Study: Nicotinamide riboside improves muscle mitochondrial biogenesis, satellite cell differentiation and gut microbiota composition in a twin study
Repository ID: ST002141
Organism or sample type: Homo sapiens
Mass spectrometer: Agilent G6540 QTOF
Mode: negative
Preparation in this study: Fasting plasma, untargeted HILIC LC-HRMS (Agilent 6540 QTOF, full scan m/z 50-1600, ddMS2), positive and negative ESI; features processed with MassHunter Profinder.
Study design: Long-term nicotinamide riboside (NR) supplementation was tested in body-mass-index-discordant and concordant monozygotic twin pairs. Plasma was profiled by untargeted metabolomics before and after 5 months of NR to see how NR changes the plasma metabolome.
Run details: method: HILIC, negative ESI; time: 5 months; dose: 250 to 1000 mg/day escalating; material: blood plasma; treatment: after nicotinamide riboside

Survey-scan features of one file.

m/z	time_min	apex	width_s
341.004	5.80	8.3e2	7
556.998	5.80	8.1e2	45
489.003	5.82	1.1e3	6
268.986	5.82	1.1e3	9
694.998	5.82	1.1e3	5
350.996	5.82	1.1e3	9
420.997	5.82	9.5e2	12
422.996	5.82	9.2e2	6
490.999	5.82	8.9e2	20
599.001	5.82	8.9e2	27
546.998	5.82	8.9e2	22
663.005	5.82	8.6e2	16
573.000	5.82	8.4e2	8
502.995	5.82	8.3e2	26
845.001	5.82	8.3e2	13
544.994	5.82	8.1e2	12
462.994	5.83	1.0e3	6
368.989	5.83	9.4e2	21
709.003	5.83	8.8e2	18
456.997	5.83	8.4e2	9
280.986	5.83	8.2e2	20
490.989	5.84	1.0e3	6
390.998	5.84	1.0e3	6
274.994	5.84	8.5e2	13
492.992	5.84	8.1e2	4
548.998	5.85	8.6e2	13
436.997	5.85	8.1e2	4
564.998	5.86	9.6e2	37
715.002	5.86	8.1e2	13
438.989	5.87	9.1e2	4
350.990	5.87	8.4e2	4
406.999	5.87	8.4e2	5
344.986	5.87	8.2e2	7
366.992	5.87	8.1e2	7
296.997	5.88	8.9e2	34
286.995	5.88	8.3e2	7
316.987	5.88	8.1e2	12
629.000	5.89	9.1e2	21
695.006	5.89	8.2e2	6
649.000	5.89	8.0e2	7
580.993	5.90	8.4e2	10
324.992	5.92	1.1e3	13
374.988	5.92	1.1e3	8
340.998	5.92	8.8e2	24
612.999	5.92	8.4e2	13
486.994	5.92	8.1e2	7
583.000	5.93	1.1e3	28
472.997	5.93	1.0e3	34
504.999	5.93	8.3e2	16
354.989	5.93	8.2e2	10
394.984	5.93	8.1e2	11
537.002	5.94	1.1e3	20
315.041	5.94	9.6e2	21
697.009	5.94	9.2e2	8
510.995	5.94	8.3e2	6
446.998	5.94	8.1e2	17
508.991	5.95	9.2e2	17
463.001	5.95	9.0e2	7
202.997	5.95	8.7e2	9
450.997	5.95	8.2e2	9
568.992	5.96	1.0e3	4
470.997	5.96	9.4e2	23
426.989	5.96	8.2e2	4
414.994	5.97	8.1e2	7
560.998	5.98	8.7e2	18
268.989	5.98	8.4e2	7
370.996	5.99	9.9e2	8
338.996	5.99	9.8e2	10
384.992	5.99	8.8e2	8
527.004	5.99	8.3e2	7
334.986	5.99	8.0e2	6
302.992	6.00	1.0e3	12
480.998	6.00	9.7e2	10
424.991	6.00	9.6e2	7
348.992	6.00	8.4e2	9
356.997	6.01	1.2e3	14
226.992	6.01	9.7e2	4
438.994	6.01	9.4e2	9
498.997	6.02	9.9e2	9
430.995	6.02	9.2e2	33
729.010	6.02	8.7e2	2
318.985	6.03	1.2e3	6
522.999	6.03	1.1e3	10
390.999	6.04	1.1e3	39
506.998	6.04	9.6e2	22
296.994	6.04	8.3e2	9
727.001	6.04	8.1e2	20
350.992	6.05	1.2e3	68
368.993	6.05	1.0e3	31
440.996	6.05	1.0e3	42
502.996	6.05	9.6e2	21
500.999	6.05	9.4e2	18
711.005	6.05	9.0e2	12
454.999	6.05	9.0e2	5
518.998	6.05	8.6e2	19
522.993	6.05	8.6e2	13
456.994	6.05	8.4e2	15
394.991	6.05	8.0e2	22
512.996	6.06	1.1e3	42
382.996	6.06	1.0e3	27
466.997	6.06	9.9e2	18
465.000	6.06	8.5e2	9
669.009	6.06	8.2e2	28
433.000	6.07	8.5e2	9
342.988	6.07	8.4e2	3
412.999	6.07	8.4e2	11
113.989	6.08	9.4e2	7
600.995	6.08	8.1e2	9
575.001	6.08	8.0e2	8
432.995	6.09	9.4e2	16
490.995	6.10	8.9e2	61
640.995	6.10	8.6e2	9
540.994	6.11	9.6e2	15
386.991	6.11	9.5e2	37
696.999	6.11	8.9e2	24
709.003	6.11	8.5e2	17
420.994	6.11	8.2e2	8
484.993	6.12	9.8e2	62
545.002	6.12	8.5e2	15
314.988	6.13	1.1e3	6
486.992	6.14	8.9e2	7
296.997	6.14	8.6e2	34
608.998	6.14	8.6e2	10
534.998	6.14	8.1e2	17
463.001	6.15	9.3e2	7
354.992	6.15	8.8e2	10
594.996	6.15	8.4e2	21
664.999	6.15	8.3e2	10
392.989	6.16	1.0e3	15
552.997	6.16	9.3e2	17
248.963	6.16	8.1e2	8
554.997	6.17	8.7e2	30
422.998	6.18	1.0e3	33
754.997	6.18	8.1e2	13
667.001	6.19	9.0e2	21
352.999	6.19	8.3e2	7
550.996	6.20	1.0e3	2
524.998	6.20	8.3e2	39
374.993	6.21	1.2e3	13
480.995	6.21	8.8e2	6
621.006	6.21	8.7e2	5
458.989	6.22	1.2e3	12
482.994	6.22	1.0e3	17
542.998	6.22	8.7e2	13
466.998	6.24	1.1e3	10
622.992	6.24	8.8e2	13
268.989	6.25	1.3e3	6
434.997	6.25	1.1e3	15
584.997	6.25	1.1e3	26
500.995	6.25	1.0e3	10
298.995	6.25	9.2e2	19
677.004	6.25	8.1e2	21
400.993	6.26	1.0e3	50
418.994	6.26	1.0e3	7
505.002	6.26	9.7e2	19
597.000	6.26	9.4e2	23
555.000	6.26	9.3e2	17
486.998	6.26	9.0e2	40
428.993	6.26	8.1e2	15
220.987	6.27	1.3e3	4
302.993	6.27	9.3e2	5
252.992	6.27	9.1e2	20
331.997	6.27	9.0e2	3
581.003	6.27	8.7e2	6
450.994	6.27	8.6e2	17
518.997	6.27	8.6e2	6
280.988	6.27	8.4e2	20
615.005	6.27	8.3e2	9
532.994	6.28	9.6e2	13
366.999	6.28	9.6e2	7
426.993	6.28	8.7e2	12
641.006	6.28	8.3e2	9
533.002	6.29	9.8e2	14
376.992	6.29	9.2e2	21
332.996	6.29	9.1e2	57
334.993	6.30	1.0e3	23
258.999	6.30	8.7e2	12
113.989	6.30	8.6e2	17
536.999	6.30	8.6e2	7
602.994	6.30	8.6e2	3
595.001	6.31	1.0e3	11
499.002	6.31	9.8e2	6
473.001	6.31	9.8e2	13
448.997	6.31	9.7e2	54
424.995	6.31	8.5e2	15
344.985	6.32	1.0e3	4
268.987	6.32	1.0e3	29
370.995	6.32	9.5e2	17
547.001	6.32	9.2e2	29
254.990	6.32	8.1e2	7
432.997	6.33	9.6e2	18
402.992	6.33	9.0e2	7
564.996	6.33	8.9e2	5
572.997	6.33	8.7e2	32
336.994	6.33	8.2e2	3
538.996	6.34	1.0e3	20
376.989	6.34	9.1e2	8
340.994	6.34	9.1e2	8
318.984	6.35	1.0e3	7
410.989	6.35	8.7e2	4
131.046	6.37	9.0e2	2
664.997	6.37	8.4e2	5
276.994	6.38	1.2e3	8
384.995	6.38	1.1e3	6
338.996	6.38	8.8e2	4
649.003	6.38	8.1e2	21
291.083	6.39	1.0e3	9
502.997	6.39	8.8e2	6
504.994	6.39	8.3e2	8
244.988	6.40	1.1e3	18
466.997	6.40	9.2e2	6
300.006	6.41	1.1e3	6
1405.011	6.41	1.0e3	7
1381.026	6.41	1.0e3	7
1057.998	6.41	9.4e2	13
302.989	6.42	9.0e2	8
326.989	6.43	1.3e3	13
324.994	6.43	9.0e2	10
342.996	6.43	8.8e2	17
476.995	6.43	8.6e2	23
374.997	6.44	9.2e2	4
631.004	6.44	9.0e2	15
526.999	6.44	8.2e2	4
458.994	6.45	9.2e2	9
356.991	6.46	9.8e2	7
306.996	6.46	9.4e2	11
688.005	6.46	8.8e2	13
378.990	6.46	8.1e2	7
711.988	6.47	1.1e3	12
444.995	6.47	8.6e2	7
621.005	6.47	8.6e2	10
537.003	6.47	8.6e2	9
426.988	6.47	8.3e2	11
713.998	6.47	8.2e2	18
440.996	6.48	1.0e3	23
602.996	6.48	9.0e2	7
346.992	6.49	8.5e2	14
540.994	6.49	8.2e2	23
866.104	6.50	9.9e2	2
734.980	6.50	9.5e2	7
1080.988	6.50	8.5e2	10
599.001	6.50	8.4e2	13
438.993	6.50	8.2e2	7
276.992	6.51	1.1e3	7
687.002	6.51	9.4e2	75
256.989	6.52	9.4e2	6
498.994	6.52	8.6e2	10
434.991	6.53	9.9e2	20
710.998	6.53	8.6e2	26
516.996	6.53	8.5e2	12
645.006	6.53	8.1e2	8
734.992	6.54	9.7e2	9
637.002	6.54	9.0e2	18
456.991	6.55	9.2e2	20
424.990	6.55	9.0e2	6
420.999	6.56	8.5e2	11
597.000	6.56	8.2e2	17
500.998	6.57	9.2e2	22
514.999	6.57	8.7e2	32
647.007	6.57	8.2e2	4
530.995	6.58	8.3e2	6
522.999	6.59	1.0e3	41
408.992	6.60	1.1e3	20
511.001	6.60	9.7e2	5
462.998	6.60	9.5e2	12
590.993	6.60	8.3e2	10
453.000	6.61	8.9e2	10
598.998	6.61	8.4e2	26
450.991	6.61	8.0e2	10
418.992	6.62	1.1e3	21
533.000	6.62	9.3e2	17
455.103	6.63	9.9e2	4
338.992	6.63	8.8e2	18
387.115	6.63	8.1e2	7
314.991	6.64	1.1e3	61
464.999	6.64	9.4e2	26
734.997	6.64	9.3e2	22
426.987	6.64	8.2e2	6
561.002	6.65	9.1e2	13
252.992	6.66	9.1e2	3
472.997	6.66	8.6e2	27
467.002	6.67	1.0e3	3
549.000	6.67	9.7e2	54
256.987	6.67	9.6e2	6
384.992	6.67	9.3e2	16
268.985	6.67	9.2e2	4
391.001	6.67	8.3e2	5
424.982	6.67	8.3e2	5
412.996	6.67	8.3e2	29
360.996	6.68	9.0e2	9
722.989	6.68	8.5e2	5
494.997	6.68	8.1e2	5
408.994	6.69	1.0e3	4
438.993	6.69	9.8e2	7
436.998	6.69	9.7e2	17
262.994	6.69	8.7e2	24
334.995	6.70	9.7e2	16
354.987	6.70	9.6e2	7
562.992	6.70	8.7e2	14
727.000	6.70	8.4e2	20
276.994	6.71	1.2e3	16
572.997	6.71	9.3e2	14
622.996	6.72	1.1e3	26
226.995	6.72	1.0e3	11
394.985	6.72	9.5e2	12
244.987	6.73	1.1e3	30
402.996	6.73	9.4e2	18
416.998	6.73	9.1e2	10
296.997	6.73	8.1e2	9
318.982	6.74	8.6e2	5
344.992	6.75	1.1e3	8
544.999	6.75	1.1e3	8
482.995	6.75	9.1e2	35
388.993	6.75	9.0e2	15
470.998	6.76	1.1e3	6
366.992	6.76	9.6e2	21
588.992	6.76	9.2e2	7
400.995	6.77	1.1e3	12
310.994	6.77	8.8e2	13
450.989	6.78	9.0e2	5
488.995	6.78	8.7e2	9
396.995	6.79	9.7e2	29
330.999	6.79	8.3e2	7
580.995	6.80	9.2e2	16
715.005	6.80	8.1e2	7
547.001	6.81	1.1e3	2
460.995	6.81	9.2e2	29
372.993	6.81	9.1e2	6
653.000	6.81	8.8e2	10
540.993	6.81	8.5e2	12
534.992	6.81	8.1e2	13
376.989	6.82	1.1e3	45
341.002	6.82	1.0e3	12
386.991	6.82	8.4e2	40
567.003	6.82	8.3e2	11
338.989	6.82	8.3e2	8
318.989	6.83	9.1e2	6
250.997	6.84	9.9e2	9
557.000	6.84	9.4e2	23
488.990	6.85	9.1e2	11
432.994	6.86	9.8e2	23
584.998	6.86	9.7e2	10
574.992	6.86	8.6e2	5
438.992	6.86	8.3e2	11
408.994	6.87	1.0e3	26
513.002	6.87	8.8e2	4
274.995	6.87	8.1e2	7
473.001	6.88	9.8e2	12
424.985	6.88	8.3e2	6
455.002	6.89	9.6e2	9
616.996	6.89	8.5e2	42
346.994	6.90	9.1e2	31
514.993	6.90	8.2e2	11
368.992	6.93	9.4e2	38
294.990	6.93	9.1e2	13
402.995	6.93	8.9e2	10
334.992	6.93	8.7e2	15
404.997	6.93	8.7e2	27
424.993	6.93	8.3e2	10
370.992	6.93	8.2e2	13
729.001	6.93	8.1e2	30
533.002	6.94	8.7e2	9
536.998	6.94	8.3e2	6
268.056	6.95	1.3e3	2
344.993	6.95	1.2e3	12
390.997	6.95	9.9e2	37
240.991	6.95	8.1e2	10
564.996	6.96	9.4e2	25
466.994	6.96	8.9e2	14
280.986	6.97	9.2e2	12
582.998	6.97	8.9e2	10
619.001	6.97	8.6e2	42
677.003	6.97	8.1e2	29
487.002	6.98	9.5e2	7
250.994	6.98	9.5e2	9
307.001	6.98	8.2e2	4
316.987	6.99	9.6e2	3
478.991	6.99	8.9e2	13
450.991	7.00	9.4e2	12
612.999	7.00	9.3e2	63
737.003	7.00	8.7e2	13
548.998	7.02	1.1e3	8
555.000	7.02	8.8e2	26
318.994	7.03	9.2e2	9
306.995	7.04	1.0e3	3
454.995	7.04	9.6e2	4
400.998	7.04	8.4e2	9
300.993	7.05	1.1e3	29
534.992	7.05	8.8e2	6
474.998	7.06	8.6e2	7
324.993	7.07	1.2e3	45
416.995	7.07	8.8e2	14
544.998	7.07	8.2e2	35
434.994	7.08	1.0e3	20
388.997	7.08	9.2e2	7
634.998	7.08	8.3e2	21
420.995	7.09	8.4e2	13
584.999	7.10	9.7e2	32
440.997	7.11	1.0e3	43
510.998	7.11	8.4e2	11
